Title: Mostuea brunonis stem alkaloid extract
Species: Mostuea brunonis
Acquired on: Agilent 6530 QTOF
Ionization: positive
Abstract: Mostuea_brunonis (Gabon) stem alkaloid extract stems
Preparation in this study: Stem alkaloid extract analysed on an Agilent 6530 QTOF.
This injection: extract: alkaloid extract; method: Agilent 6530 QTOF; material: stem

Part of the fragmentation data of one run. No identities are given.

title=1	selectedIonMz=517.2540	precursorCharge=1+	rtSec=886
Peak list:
105.0670;0.04,109.0234;0.07,144.0759;0.07,146.0474;0.13,146.0873;0.05
154.1124;0.04,160.0734;1.00,161.0761;0.17,162.0949;0.06,165.0464;0.07
166.1178;0.08,172.0677;0.05,172.1032;0.05,182.1125;0.07,184.0788;0.05
202.0783;0.06,209.0754;0.05,210.1449;0.06,211.1574;0.06,265.1366;0.04
314.1901;0.04

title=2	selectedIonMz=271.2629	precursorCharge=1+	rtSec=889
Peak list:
103.0796;0.26,136.8795;0.23,154.9237;0.20,165.0647;0.55,167.0667;0.32
174.0844;0.51,183.0821;0.24,185.9483;0.19,195.0931;0.31,202.0762;0.44
203.8772;0.33,204.0722;1.00,206.0856;0.38,214.0680;0.27,216.0808;0.48
217.0851;0.98,229.0698;0.27,231.1074;0.32,243.0831;0.54,258.0923;0.28
259.0873;0.31,260.0963;0.41

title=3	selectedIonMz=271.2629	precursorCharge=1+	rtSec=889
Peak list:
120.0808;0.27,128.1016;0.08,140.0499;0.38,141.9287;0.09,142.9386;0.36
149.0389;0.24,154.0621;0.31,167.9399;0.06,178.0730;0.86,189.0541;1.00
202.0793;0.18,205.0682;0.14,214.0789;0.08,215.0641;0.16,216.0843;0.08
217.0841;0.45,230.0864;0.07,242.0973;0.30,256.0933;0.18,257.1129;0.17
263.1971;0.09,269.0994;0.22

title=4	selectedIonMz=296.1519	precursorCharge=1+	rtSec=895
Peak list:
108.0798;1.00,109.0815;0.20,144.0783;0.54,152.0583;0.15,154.0635;0.17
168.0737;0.18,178.0640;0.45,179.0736;0.25,180.0783;0.25,183.0675;0.20
196.0744;0.14,197.0694;0.17,205.0834;0.13,206.0933;0.23,208.0812;0.24
219.0846;0.20,224.1054;0.14,225.0998;0.30,230.0975;0.18,233.0848;0.21
248.1006;0.15,265.1338;0.30

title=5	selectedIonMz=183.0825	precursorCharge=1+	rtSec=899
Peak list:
115.0455;1.00,116.0481;0.14,140.0404;0.05,141.0475;0.05,142.0549;0.06
168.0585;0.11,183.0815;0.28

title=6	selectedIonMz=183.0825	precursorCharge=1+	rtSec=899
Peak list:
113.0297;0.10,114.0364;0.13,115.0453;1.00,116.0476;0.15,127.0452;0.06
128.0484;0.08,140.0403;0.15,141.0472;0.08,154.0560;0.09

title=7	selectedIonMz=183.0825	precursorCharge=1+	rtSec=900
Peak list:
100.0173;0.05,101.0300;0.32,102.0365;0.23,103.0423;0.06,113.0295;0.94
114.0338;0.55,115.0447;1.00,116.0472;0.17,126.0374;0.18,127.0447;0.38
128.0460;0.29,129.0485;0.04,140.0401;0.50,141.0445;0.09,152.0408;0.05
153.0475;0.07,154.0560;0.10

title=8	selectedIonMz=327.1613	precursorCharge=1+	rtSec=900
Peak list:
108.0723;1.00,109.0764;0.25,136.1005;0.14,144.0732;0.20,168.0668;0.13
180.0712;0.20,183.0548;0.13,196.0660;0.28,206.0871;0.15,208.0714;0.17
210.0756;0.14,224.0947;0.43,225.0921;0.47,233.0741;0.20,237.1257;0.14
239.1071;0.18,248.0996;0.29,249.0964;0.15,265.1228;1.00,266.1269;0.23
279.1419;0.19,296.1416;0.29

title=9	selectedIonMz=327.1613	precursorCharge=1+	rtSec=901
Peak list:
106.0563;0.34,108.0716;1.00,115.0454;0.54,127.0436;0.30,128.0476;0.52
130.0576;0.33,140.0461;0.32,151.0447;0.87,152.0531;0.57,154.0555;0.50
164.0470;0.28,165.0551;0.40,167.0630;0.65,168.0670;0.30,177.0521;0.30
178.0553;0.40,179.0586;0.28,180.0694;0.63,190.0538;0.68,191.0627;0.50
192.0661;0.31,204.0730;0.54

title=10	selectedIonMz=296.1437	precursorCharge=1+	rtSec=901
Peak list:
108.0711;1.00,138.0815;0.15,144.0693;0.26,167.0632;0.18,168.0717;0.19
178.0589;0.31,180.0724;0.25,183.0552;0.17,192.0687;0.13,194.0665;0.19
196.0676;0.20,204.0636;0.14,206.0867;0.32,208.0863;0.14,209.0681;0.13
210.0777;0.21,224.0948;0.19,230.0812;0.19,233.0730;0.23,235.0734;0.19
239.1041;0.16,265.1241;0.26

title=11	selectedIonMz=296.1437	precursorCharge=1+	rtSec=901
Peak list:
106.0561;0.34,108.0722;1.00,115.0457;0.25,127.0437;0.23,130.0545;0.49
144.0675;0.25,151.0435;0.41,152.0484;0.22,154.0561;0.27,165.0592;0.24
166.0566;0.31,167.0624;0.41,168.0669;0.26,178.0552;0.38,179.0685;0.29
180.0698;0.35,181.0680;0.21,190.0581;0.33,191.0641;0.28,202.0602;0.24
204.0727;0.46,207.0833;0.23

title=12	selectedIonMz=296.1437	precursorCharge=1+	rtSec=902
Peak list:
106.0560;0.93,107.0661;0.69,115.0466;0.66,116.0415;0.38,125.0253;0.38
128.0479;0.53,129.0552;0.46,139.0444;0.74,140.0396;0.58,151.0440;1.00
152.0511;0.70,154.0527;0.40,164.0452;0.39,165.0605;0.45,167.0612;0.50
177.0540;0.50,178.0691;0.63,180.0705;0.54,190.0560;0.85,203.0660;0.40
206.0741;0.43,214.0500;0.47

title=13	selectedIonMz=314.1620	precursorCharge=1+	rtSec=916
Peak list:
108.0778;0.11,110.0943;0.10,117.0619;0.10,122.0949;0.44,144.0807;0.19
145.0808;0.07,146.0597;0.30,148.0379;1.00,149.0412;0.17,150.0506;0.07
152.1053;0.21,154.1191;0.11,160.0718;0.06,162.0498;0.18,174.0574;0.14
188.0642;0.18,190.0694;0.08,210.0939;0.06,212.0652;0.07,214.0790;0.12
285.1230;0.20,286.1232;0.11

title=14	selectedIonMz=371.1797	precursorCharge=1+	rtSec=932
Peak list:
115.0524;0.28,127.0540;0.29,128.0605;0.71,129.0687;0.34,130.0658;0.50
139.0534;0.31,143.0720;0.24,154.0636;0.37,165.0703;0.28,166.0665;0.36
167.0721;0.72,168.0785;0.27,180.0811;0.45,191.0740;0.35,192.0787;0.33
204.0803;1.00,205.0859;0.38,206.0908;0.23,216.0798;0.39,217.0872;0.74
218.0949;0.34,230.0949;0.44

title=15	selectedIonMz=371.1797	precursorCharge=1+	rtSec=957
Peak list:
107.0710;0.35,120.0781;0.47,121.0882;0.25,122.0953;0.44,128.0576;0.53
129.0704;0.40,131.0677;0.47,156.0768;0.34,165.0773;0.28,167.0722;1.00
168.0772;0.53,178.0764;0.26,180.0845;0.40,191.0721;0.44,193.0899;0.45
204.0805;0.68,205.0865;0.56,206.0966;0.35,217.0876;0.95,218.0910;0.46
230.0968;0.44,232.1080;0.33

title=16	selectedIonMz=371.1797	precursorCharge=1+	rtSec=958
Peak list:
107.0714;0.34,115.0527;0.43,120.0817;0.23,122.0930;0.21,128.0621;0.54
129.0675;0.36,130.0691;0.23,152.0599;0.20,154.0655;0.47,155.0707;0.30
165.0690;0.22,167.0729;1.00,180.0783;0.37,190.0685;0.26,192.0788;0.37
203.0774;0.31,204.0798;0.89,205.0860;0.39,206.0971;0.25,216.0824;0.26
217.0894;0.56,218.0969;0.22

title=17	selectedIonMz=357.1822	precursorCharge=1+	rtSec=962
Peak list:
108.0805;0.68,109.0862;0.23,120.0771;0.21,160.0729;0.19,162.0549;0.17
208.0746;0.24,210.0878;0.17,213.0846;0.20,214.0841;0.15,226.0891;0.33
235.0958;0.16,236.1050;0.17,240.0961;0.14,253.1043;0.30,254.1138;0.67
255.1137;0.43,269.1271;0.22,278.1199;0.25,279.1236;0.15,295.1415;1.00
296.1488;0.16,326.1556;0.24

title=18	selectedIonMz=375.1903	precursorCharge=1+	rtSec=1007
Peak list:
108.0783;0.13,112.0787;0.12,118.0348;0.17,144.0744;0.14,160.0775;0.21
162.0495;0.15,163.0618;0.18,166.0819;0.18,172.0725;0.11,174.0880;0.16
176.0671;0.36,177.0745;0.19,188.0723;0.13,197.0749;0.12,202.0874;0.24
204.0644;0.12,217.0972;0.11,226.0824;0.13,259.1509;0.14,267.1015;0.12
315.1328;1.00,316.1354;0.31

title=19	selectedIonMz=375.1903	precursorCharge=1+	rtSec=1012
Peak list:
106.0590;0.60,108.0787;0.91,122.0933;0.46,129.0550;0.53,132.0388;0.38
132.0734;0.40,137.0667;0.38,142.0608;0.52,146.0582;0.41,148.0380;0.57
158.0639;0.58,160.0751;0.48,162.0596;1.00,165.0744;0.39,185.0740;0.48
191.0768;0.43,198.0842;0.55,200.0658;0.46,204.0738;0.55,218.0963;0.80
265.0902;0.48,315.1279;0.45

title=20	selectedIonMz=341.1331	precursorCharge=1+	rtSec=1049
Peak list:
107.0715;1.00,108.0810;0.40,118.0614;0.33,127.0566;0.34,129.0661;0.69
130.0637;0.85,143.0687;0.45,150.0395;0.32,156.0775;0.40,165.0674;0.43
166.0652;0.37,167.0740;0.50,180.0833;0.47,191.0709;0.64,192.0768;0.51
193.0854;0.52,194.0916;0.32,205.0859;0.41,206.0960;0.53,207.0942;0.58
217.0873;0.42,218.0955;0.48

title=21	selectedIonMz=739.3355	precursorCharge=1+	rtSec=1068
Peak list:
122.0965;1.00,123.1005;0.19,144.0796;0.10,179.0933;0.11,180.1006;0.49
181.1064;0.22,182.1167;0.24,192.1005;0.11,193.1098;0.21,194.1119;0.10
195.1216;0.11,208.1149;0.13,222.1262;0.11,223.1354;0.49,224.1390;0.20
248.1424;0.09,279.1854;0.12,307.1606;0.12,308.1612;0.10,337.1893;0.38
338.1957;0.37,339.2013;0.12

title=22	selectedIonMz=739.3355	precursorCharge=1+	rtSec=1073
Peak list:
122.0960;1.00,123.0994;0.21,144.0791;0.09,156.0811;0.12,179.0921;0.12
180.1008;0.38,181.1069;0.22,182.1158;0.20,192.1013;0.09,193.1080;0.23
194.1101;0.13,195.1209;0.09,208.1172;0.08,222.1263;0.12,223.1323;0.22
224.1368;0.12,279.1837;0.10,307.1548;0.09,323.1728;0.09,337.1891;0.39
338.1942;0.36,339.1997;0.12

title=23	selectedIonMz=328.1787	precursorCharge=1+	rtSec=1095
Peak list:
105.0682;0.06,106.0652;0.11,108.0816;0.13,115.0417;0.06,117.0590;0.14
119.0373;0.12,119.0666;0.09,120.0476;0.07,122.0950;0.32,132.0446;0.10
133.0531;0.07,134.0589;0.10,146.0587;0.06,148.0367;0.07,148.0742;0.08
158.0586;0.19,160.0743;0.13,161.0755;0.05,162.0548;1.00,163.0582;0.08
164.0645;0.06,176.0696;0.06

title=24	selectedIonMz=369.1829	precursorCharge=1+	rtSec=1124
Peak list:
103.0531;0.44,104.0486;0.65,115.0540;0.82,116.0546;0.59,117.0564;1.00
118.0659;0.49,120.0803;0.96,127.0521;0.51,128.0612;0.58,130.0637;0.82
131.0659;0.55,141.0587;0.58,142.0626;0.50,152.0580;0.43,153.0575;0.59
166.0622;0.79,167.0717;0.56,180.0813;0.65,191.0763;0.67,194.0835;0.46
204.0807;0.84,219.0914;0.53

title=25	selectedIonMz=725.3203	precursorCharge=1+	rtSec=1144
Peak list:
107.0726;0.08,122.0966;1.00,123.0998;0.08,128.0621;0.08,130.0675;0.08
135.1040;0.10,144.0799;0.08,158.0948;0.08,166.0838;0.28,179.0943;0.13
180.0984;0.40,181.1104;0.11,182.1134;0.14,193.1041;0.09,207.1193;0.13
223.1323;0.28,248.1316;0.09,279.1884;0.13,323.1765;0.15,324.1805;0.17
337.1922;0.15,338.1956;0.17

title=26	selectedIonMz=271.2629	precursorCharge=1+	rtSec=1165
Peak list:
102.0476;0.34,129.0659;0.41,144.0774;0.31,145.0869;0.21,154.0613;1.00
155.0551;0.21,158.9938;0.20,181.0671;0.24,182.0755;0.26,202.9913;0.49
214.0587;0.36,217.0879;0.57,230.0930;0.60,231.1092;0.39,232.1026;0.25
242.0905;0.43,244.1094;0.24,254.1006;0.27,255.0922;0.66,256.0965;0.82
257.1018;0.64,269.1055;0.31

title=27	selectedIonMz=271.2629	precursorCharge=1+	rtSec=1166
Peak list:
115.0539;0.53,117.0564;0.32,128.0552;0.65,140.0426;0.22,143.0707;0.32
154.0697;0.42,162.0608;0.26,181.0785;0.30,190.0719;0.20,191.0558;0.24
192.0803;0.25,202.0779;0.79,204.0825;0.35,215.0926;0.54,216.0850;0.29
226.0806;0.21,228.0764;0.51,230.0958;0.59,244.0999;0.32,254.0891;0.23
255.0878;1.00,256.0910;0.36

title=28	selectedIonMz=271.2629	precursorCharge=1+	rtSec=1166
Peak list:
102.0436;0.36,103.0521;0.35,104.0503;0.28,115.0551;0.84,125.0383;0.32
127.0528;0.42,128.0549;0.55,130.0695;0.33,155.0731;0.25,165.0677;0.25
176.0520;0.42,177.0570;0.60,187.0511;0.73,189.0672;0.69,191.0685;0.41
202.0697;0.41,216.0779;0.66,228.0864;1.00,241.0875;0.35,255.0824;0.47
264.0773;0.24,267.0845;0.77

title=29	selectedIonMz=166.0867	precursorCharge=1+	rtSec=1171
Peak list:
102.0439;0.08,104.0463;0.18,106.0668;0.57,106.0938;0.20,113.0374;0.08
113.0712;0.06,114.0447;0.21,126.0439;0.21,135.0204;0.08,139.0530;1.00
139.1172;0.12,140.0527;0.09,153.9016;0.09,153.9326;0.04

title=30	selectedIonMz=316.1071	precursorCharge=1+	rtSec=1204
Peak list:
105.0706;0.23,115.0507;0.27,117.0543;0.15,130.0600;0.24,140.0508;0.51
141.0507;0.18,165.0537;0.16,166.0592;0.15,167.0636;0.17,189.0559;0.13
190.0706;0.13,214.0651;0.20,240.0598;0.14,241.0792;0.28,242.0815;1.00
243.0888;0.27,264.0590;0.22,267.0681;0.18,268.0859;0.62,269.0902;0.99
270.1060;0.26,273.9858;0.15

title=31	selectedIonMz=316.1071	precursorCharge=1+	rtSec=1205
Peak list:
113.0400;0.39,113.1085;0.48,115.0530;1.00,140.0448;0.60,165.0464;0.30
187.0527;0.27,190.0603;0.27,191.0718;0.42,204.0763;0.22,214.0606;0.24
215.0571;0.53,227.0563;0.33,239.0535;0.45,240.0643;0.38,241.0710;0.66
242.0794;0.85,243.0834;0.46,252.0524;0.24,254.0833;0.21,267.0792;0.60
268.0768;0.45,269.0835;0.30

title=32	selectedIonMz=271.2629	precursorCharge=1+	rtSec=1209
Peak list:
102.0434;0.77,103.0535;0.60,108.0173;0.41,144.0856;0.40,151.0499;0.64
155.0656;0.32,172.0503;0.60,190.0593;0.84,191.0671;0.88,202.0756;0.49
204.0702;0.37,205.0866;0.31,215.0871;0.83,216.0728;1.00,227.0664;0.39
229.0804;0.26,231.1030;0.34,242.7470;0.45,243.0830;0.29,255.0769;0.45
256.0988;0.76,257.1069;0.35

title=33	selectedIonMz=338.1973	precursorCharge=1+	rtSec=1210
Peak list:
107.0724;0.12,108.0766;0.26,120.0794;0.15,122.0933;1.00,123.0963;0.25
129.0627;0.12,130.0638;0.10,132.0759;0.13,144.0785;0.16,156.0782;0.22
166.0735;0.10,180.0825;0.12,181.0771;0.12,193.0894;0.10,194.0859;0.11
195.0954;0.15,205.0862;0.15,217.0852;0.26,218.0957;0.10,220.1034;0.11
232.1021;0.09,248.0991;0.15

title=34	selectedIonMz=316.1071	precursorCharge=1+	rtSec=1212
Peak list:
104.0462;0.27,128.0574;0.38,130.0598;0.22,139.0520;0.32,140.0488;1.00
144.0737;0.39,162.0365;0.27,164.0555;0.24,169.0677;0.30,181.0922;0.20
190.0614;0.53,191.0690;0.40,200.0559;0.29,204.0769;0.56,205.0716;0.48
214.0595;0.53,217.0726;0.42,218.0757;0.35,219.8745;0.30,233.0716;0.43
267.0780;0.53,269.0916;0.22

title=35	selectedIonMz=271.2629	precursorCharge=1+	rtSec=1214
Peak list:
117.0869;0.30,144.0823;0.60,154.0650;0.60,156.0923;0.67,170.0964;0.30
186.9403;0.56,204.0829;1.00,205.0825;0.46,215.0962;0.23,216.0866;0.36
217.0815;0.49,218.0911;0.24,219.0964;0.45,228.0815;0.37,230.0934;0.70
237.0911;0.24,238.9319;0.32,244.1064;0.48,255.0885;0.34,256.0908;0.71
257.0935;0.36,259.1157;0.39

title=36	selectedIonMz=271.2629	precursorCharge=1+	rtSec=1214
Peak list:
104.9850;0.32,105.0618;0.61,115.0560;1.00,115.0863;0.33,116.0546;0.34
130.0639;0.36,140.0510;0.32,142.0661;0.29,142.0892;0.22,151.0527;0.28
152.0603;0.39,156.0425;0.30,176.0549;0.41,177.0647;0.26,192.9995;0.20
203.0737;0.34,216.0826;0.42,217.0849;0.37,228.0899;0.36,230.1042;0.41
243.0994;0.62,255.0917;0.35

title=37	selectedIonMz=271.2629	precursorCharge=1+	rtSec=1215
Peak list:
101.0384;0.68,103.0506;0.30,115.0486;0.30,115.0687;0.21,117.0567;1.00
152.0576;0.23,163.0466;0.51,164.0709;0.25,176.0630;0.81,177.0608;0.23
191.0702;0.31,199.0477;0.44,201.0625;0.34,214.0674;0.36,217.0794;0.57
227.0740;0.59,229.0209;0.18,229.0850;0.27,238.9248;0.17,241.0739;0.70
241.1833;0.17,243.0960;0.33

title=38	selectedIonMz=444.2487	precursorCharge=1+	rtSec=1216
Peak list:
166.1212;1.00,167.1235;0.30,168.0748;0.18,171.1047;0.23,176.0627;0.23
179.0873;0.44,180.1364;0.23,182.1034;0.23,184.1189;0.16,193.1588;0.18
199.0329;0.31,206.0806;0.29,210.0536;0.27,210.1049;0.25,215.0958;0.35
217.0853;0.28,237.1088;0.22,249.1332;0.32,271.1326;0.27,298.1664;0.16
325.2005;0.40,340.1617;0.18

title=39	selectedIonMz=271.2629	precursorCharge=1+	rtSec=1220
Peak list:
105.0645;0.94,115.0529;1.00,117.0566;0.28,127.0513;0.68,128.0475;0.44
130.0589;0.36,142.0781;0.46,144.0706;0.55,151.0559;0.59,178.0649;0.40
189.0702;0.39,190.0656;0.37,193.0750;0.28,204.0769;0.60,205.0664;0.28
213.0612;0.38,216.0762;0.50,217.0853;0.76,230.0943;0.88,241.0923;0.42
242.0876;0.36,268.1040;0.39

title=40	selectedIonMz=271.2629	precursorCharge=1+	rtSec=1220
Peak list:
111.9777;0.54,115.0478;0.59,116.0506;0.42,128.9056;0.16,143.0707;0.26
151.0561;1.00,155.0618;0.30,163.0479;0.42,176.0607;0.36,188.0394;0.54
189.0605;0.33,201.0623;0.34,201.0840;0.24,203.0884;0.37,214.0554;0.41
216.0777;0.72,227.0768;0.29,229.8248;0.18,231.0901;0.44,238.0485;0.27
240.0728;0.39,242.0744;0.29

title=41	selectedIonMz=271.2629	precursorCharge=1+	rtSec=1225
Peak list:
102.0500;0.20,115.0505;0.29,117.0560;0.34,126.0344;0.72,127.0503;0.22
128.0534;0.36,130.0606;0.19,156.9986;0.28,167.0666;0.30,188.0634;0.20
189.0684;0.24,200.0611;0.19,202.0816;0.50,204.0764;0.37,216.0763;0.20
217.0959;0.50,228.0844;1.00,229.0803;0.36,230.0969;0.38,231.0679;0.27
241.0823;0.20,267.0967;0.26

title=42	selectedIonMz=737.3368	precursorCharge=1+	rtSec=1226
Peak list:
123.0984;0.64,132.0663;0.27,150.0918;0.27,156.0838;0.55,180.0947;0.28
181.1065;0.63,193.0988;0.24,198.0861;0.28,209.1107;0.39,226.0686;0.36
227.2312;0.34,232.1142;0.35,276.1057;0.61,277.1074;0.46,279.1835;0.27
306.1581;0.25,307.1382;0.25,308.1422;0.31,323.1677;0.36,337.1824;1.00
338.1849;0.51,367.1587;0.25

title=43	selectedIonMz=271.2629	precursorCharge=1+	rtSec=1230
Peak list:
114.0434;0.27,144.0746;0.61,151.0538;0.28,165.0582;0.15,181.0769;0.29
187.9174;0.22,188.0597;0.21,202.0765;0.42,203.0799;0.35,204.0757;1.00
214.0659;0.34,216.0665;0.19,217.0794;0.32,227.0683;0.39,228.0752;0.23
229.0780;0.51,230.0965;0.20,232.1704;0.17,242.0822;0.20,254.0804;0.20
255.0943;0.37,255.1520;0.25

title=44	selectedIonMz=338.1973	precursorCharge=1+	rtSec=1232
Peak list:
103.0508;0.41,106.0664;0.52,107.0719;0.69,115.0513;0.38,116.0536;0.52
120.0779;1.00,128.0561;0.64,129.0566;0.39,130.0613;0.67,154.0575;0.65
155.0704;0.36,165.0611;0.40,166.0607;0.66,167.0741;0.68,168.0695;0.96
178.0659;0.88,179.0676;0.34,192.0856;0.37,193.0867;0.43,204.0771;0.65
205.0748;0.54,216.0787;0.70

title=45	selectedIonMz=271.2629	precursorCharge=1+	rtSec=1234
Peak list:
115.0481;0.46,116.0529;0.69,117.0688;0.31,130.0569;0.26,144.0896;0.29
159.0627;0.52,166.0635;0.23,167.0712;0.20,168.0634;0.53,170.0693;0.23
175.0724;0.41,203.0767;0.57,204.0822;1.00,212.9438;0.32,218.0943;0.31
227.0891;0.49,231.0916;0.31,233.1040;0.33,242.0820;0.72,248.1177;0.21
255.0965;0.16,256.0930;0.36

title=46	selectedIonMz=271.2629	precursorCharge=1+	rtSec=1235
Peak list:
103.0505;0.43,116.0579;0.76,116.0973;0.22,123.0644;0.72,127.0529;0.32
152.0389;0.32,154.0645;0.21,166.0599;0.49,168.2180;0.41,172.0591;0.59
190.0690;0.85,204.0790;0.21,219.0821;0.63,227.0746;0.65,229.0930;1.00
230.0688;0.28,241.0860;0.32,245.0876;0.46,245.1678;0.39,253.0689;0.76
255.0978;0.70,256.1029;0.36

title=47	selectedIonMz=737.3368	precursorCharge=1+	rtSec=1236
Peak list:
130.0657;1.00,134.0953;0.35,156.0767;0.58,180.0999;0.59,183.0828;0.37
193.0866;0.31,194.0454;0.35,194.0968;0.38,195.0688;0.31,207.0962;0.43
208.0735;0.32,213.0543;0.38,220.1110;0.31,221.0680;0.41,221.1007;0.33
222.1215;0.46,224.0546;0.30,233.0759;0.43,248.1020;0.38,262.1201;0.67
274.1260;0.45,278.1119;0.34

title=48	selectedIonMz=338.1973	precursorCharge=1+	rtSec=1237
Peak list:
107.0711;0.77,120.0813;0.66,121.0842;0.47,122.0951;1.00,123.0963;0.41
129.0669;0.34,130.0655;0.48,142.0621;0.29,143.0733;0.31,158.0573;0.40
165.0705;0.43,166.0764;0.41,167.0697;0.43,168.0750;0.29,180.0823;0.53
192.0777;0.33,193.0804;0.41,194.0936;0.55,204.0806;0.45,217.0893;0.44
218.0930;0.36,230.0994;0.30

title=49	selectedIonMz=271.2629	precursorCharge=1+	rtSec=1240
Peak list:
100.1083;0.77,103.0700;0.27,107.0415;0.36,117.0833;0.59,144.0754;0.66
153.0612;0.25,153.1241;0.58,158.8901;0.34,163.0524;0.31,166.0819;0.28
167.0717;0.57,199.1056;1.00,214.0894;0.39,217.0764;0.97,217.1175;0.34
218.0914;0.56,230.0930;0.55,245.0109;0.34,245.0767;0.75,255.0822;0.23
256.1056;0.52,269.1000;0.32

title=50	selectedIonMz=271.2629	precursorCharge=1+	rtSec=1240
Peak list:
102.0372;0.26,115.0553;0.23,119.0282;0.49,120.0417;0.41,128.0602;0.23
131.0641;0.43,145.0509;0.35,152.0573;0.58,163.0433;0.21,168.0861;0.22
178.0632;0.39,190.0651;0.25,191.0693;0.39,202.0744;0.31,216.0754;0.50
217.0791;0.46,231.0819;0.45,242.0789;0.54,243.0904;1.00,255.0713;0.27
255.0989;0.22,268.0773;0.27

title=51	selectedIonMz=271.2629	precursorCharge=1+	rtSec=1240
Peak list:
102.0445;0.17,115.0470;0.40,127.0475;0.27,140.0438;0.66,142.9223;0.18
154.0601;0.14,161.0394;0.23,163.0479;0.52,168.0684;0.14,176.0498;0.73
176.0861;0.20,187.0462;0.27,203.0684;0.32,213.0553;0.17,216.0709;0.37
227.0600;0.57,228.0710;1.00,230.0704;0.49,242.0809;0.33,253.0746;0.15
267.0838;0.20,268.1000;0.25

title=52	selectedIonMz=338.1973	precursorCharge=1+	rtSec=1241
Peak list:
104.0442;0.25,107.0673;0.41,115.0475;0.48,117.0514;0.44,119.0342;0.31
120.0775;0.81,127.0462;0.27,128.0571;1.00,129.0665;0.26,138.0389;0.29
139.0515;0.29,143.0674;0.38,152.0633;0.28,154.0646;0.48,167.0665;0.50
180.0780;0.56,191.0706;0.31,192.0715;0.32,203.0602;0.30,205.0798;0.27
207.0938;0.41,229.0710;0.29

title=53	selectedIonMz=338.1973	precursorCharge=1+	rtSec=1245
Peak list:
105.0646;0.10,107.0685;0.25,117.0596;0.09,120.0766;0.18,122.0915;1.00
123.0960;0.17,132.0748;0.13,144.0765;0.11,155.0647;0.07,167.0667;0.07
178.0796;0.16,180.0959;0.16,181.0989;0.08,182.1113;0.08,191.0679;0.08
202.0714;0.09,204.0776;0.10,207.0881;0.10,208.1068;0.15,218.0905;0.10
232.1073;0.08,276.1204;0.07

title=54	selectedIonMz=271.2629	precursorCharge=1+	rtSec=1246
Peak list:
101.0333;0.19,104.0527;0.14,117.0608;0.15,127.0500;0.20,130.0563;0.13
144.0711;0.21,145.0820;0.33,167.0669;0.19,203.0852;0.40,214.0565;0.18
216.0727;0.23,220.0663;0.39,229.0794;0.12,230.0924;1.00,231.0925;0.50
234.1189;0.12,242.0850;0.21,242.1139;0.13,243.0939;0.26,254.0935;0.14
256.0955;0.30,259.1167;0.20

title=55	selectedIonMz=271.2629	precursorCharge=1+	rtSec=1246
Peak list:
103.0434;0.16,115.0488;0.54,128.0530;0.31,174.0358;0.16,177.0610;0.52
177.1006;0.17,181.0922;0.20,189.0636;0.39,191.0669;0.15,205.0746;0.52
205.8937;0.21,216.0674;0.66,217.9097;0.43,228.0885;0.42,230.0878;0.52
232.0938;0.34,233.0807;0.12,242.0773;0.57,243.0836;1.00,245.0861;0.31
257.1059;0.34,269.1002;0.34

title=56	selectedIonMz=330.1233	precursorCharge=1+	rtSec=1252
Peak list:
103.0570;0.77,115.0494;0.84,116.0475;0.94,131.0692;0.61,140.0462;0.45
142.0562;0.46,151.0561;0.70,153.0668;0.43,155.0557;0.57,169.0699;0.49
177.0536;0.54,203.0860;0.63,204.0724;0.58,215.0642;0.48,216.0757;0.61
223.0860;0.53,229.0828;1.00,256.0802;0.46,258.0996;0.63,259.0796;0.63
260.0786;0.47,285.0739;0.47

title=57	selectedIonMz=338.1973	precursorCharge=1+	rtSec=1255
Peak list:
107.0721;0.09,120.0787;0.36,122.0948;1.00,129.0680;0.10,130.0661;0.13
131.0673;0.11,135.0924;0.08,144.0774;0.13,150.0870;0.09,156.0831;0.08
157.0862;0.13,158.0939;0.13,163.0907;0.07,180.1009;0.20,193.0813;0.09
204.0831;0.07,206.0928;0.14,217.0849;0.11,218.0902;0.12,221.1075;0.08
222.1238;0.08,249.1108;0.09

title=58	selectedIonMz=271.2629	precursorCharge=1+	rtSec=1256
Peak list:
130.0654;0.58,143.9716;0.50,165.9785;0.36,167.0675;0.26,184.9808;0.36
192.0799;0.27,202.0343;1.00,202.0665;0.38,203.0785;0.51,204.0830;0.62
216.0771;0.43,217.0859;0.31,218.0690;0.93,220.1101;0.28,223.0417;0.24
230.1055;0.67,231.1028;0.68,232.0993;0.26,233.1147;0.31,246.1196;0.45
256.0916;0.51,269.1017;0.78

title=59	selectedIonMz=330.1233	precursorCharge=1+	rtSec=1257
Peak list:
136.0131;0.12,146.0904;0.10,171.0519;0.43,180.1012;0.10,198.0812;0.10
215.0835;0.13,220.0977;0.24,246.1234;0.09,248.1430;0.17,252.1012;0.09
260.1253;0.11,263.0692;0.11,287.1009;0.16,301.1096;0.10,304.1040;0.19
314.0877;0.18,315.1000;0.45,316.1017;0.16,316.8370;0.10,318.0578;0.10
328.0999;0.28,330.1218;1.00

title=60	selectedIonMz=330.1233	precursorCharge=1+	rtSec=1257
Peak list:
103.0551;0.90,117.0585;0.79,118.0619;1.00,127.0496;0.79,128.0612;0.76
129.0593;0.87,133.0399;0.58,152.0584;0.85,217.0858;0.58,230.1017;0.54
256.0899;0.89,258.1017;0.98,259.0866;0.75,260.1050;0.65,272.9030;0.70
273.0911;0.53,282.0966;0.89,286.0958;0.78,287.0923;0.54,300.0964;0.62
314.0929;0.89,315.0992;0.81

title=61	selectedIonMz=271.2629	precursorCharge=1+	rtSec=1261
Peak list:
101.0715;0.18,107.0864;0.25,113.0340;0.42,129.0597;0.22,144.0751;0.33
147.9904;0.17,167.0660;0.42,168.0795;0.43,204.0760;0.45,217.0761;0.17
224.1065;0.27,229.0843;0.42,230.0906;0.39,230.1231;0.15,231.1127;0.27
233.0899;0.35,241.0808;0.33,242.0707;0.33,245.1089;0.56,256.1082;1.00
257.1056;0.44,266.0876;0.18

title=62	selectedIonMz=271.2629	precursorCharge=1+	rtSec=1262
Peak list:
114.0414;0.52,121.0364;0.84,128.0689;0.39,152.0473;0.24,153.0585;0.47
162.0334;0.24,163.0485;0.35,176.0523;0.49,177.0498;0.23,178.0610;0.23
190.0542;0.44,191.0635;0.41,198.9127;0.24,200.1501;0.26,201.0556;0.40
204.0786;0.97,216.0777;1.00,217.0629;0.24,228.0789;0.36,229.0777;0.35
243.0996;0.85,255.1010;0.31

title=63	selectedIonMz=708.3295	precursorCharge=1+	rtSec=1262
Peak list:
117.0717;0.22,118.0764;0.22,122.0625;0.35,156.0779;1.00,157.0851;0.45
180.0596;0.25,180.0960;0.45,192.0742;0.21,193.0857;0.24,194.0904;0.23
206.1118;0.26,211.1196;0.24,220.0708;0.27,221.1145;0.25,222.1130;0.43
246.1232;0.26,253.1066;0.22,274.1176;0.27,306.1525;0.35,337.1780;0.79
338.1711;0.74,339.1690;0.61
